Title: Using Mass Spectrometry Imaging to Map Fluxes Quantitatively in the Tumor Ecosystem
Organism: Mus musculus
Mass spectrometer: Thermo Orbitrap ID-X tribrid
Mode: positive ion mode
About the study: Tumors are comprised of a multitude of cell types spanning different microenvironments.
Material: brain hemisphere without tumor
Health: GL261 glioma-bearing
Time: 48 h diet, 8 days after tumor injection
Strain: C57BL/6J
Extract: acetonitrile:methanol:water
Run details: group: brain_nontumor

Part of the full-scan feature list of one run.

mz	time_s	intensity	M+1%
91.029	35	1.9e5	5
122.096	35	1.7e5	5
212.095	37	3.9e5	7
81.045	37	1.7e5	-
492.324	40	8.3e4	-
836.543	42	3.8e6	59
790.559	42	3.6e5	41
788.544	42	2.1e5	49
812.544	42	1.4e5	-
680.480	44	6.9e5	51
795.564	44	3.1e5	26
879.571	44	1.3e5	-
840.575	44	1.2e5	-
720.554	44	9.7e4	39
812.654	44	8.5e4	-
564.535	44	8.2e4	-
884.543	44	7.9e4	-
427.378	46	9.6e6	29
444.405	46	3.8e6	30
792.554	46	1.7e6	52
776.559	46	9.9e5	46
768.554	46	9.4e5	47
748.528	46	8.7e5	58
774.543	46	6.4e5	43
764.523	46	5.3e5	53
752.559	46	5.0e5	48
750.543	46	4.2e5	38
663.454	46	3.6e5	47
724.528	46	2.9e5	45
767.534	46	2.9e5	30
315.253	46	2.4e5	23
838.632	46	2.4e5	49
728.559	46	2.3e5	60
740.523	46	1.9e5	56
814.595	46	1.6e5	-
745.604	46	1.2e5	-
878.569	46	9.2e4	-
854.569	46	7.9e4	-
760.585	47	2.6e7	48
734.570	47	7.9e6	42
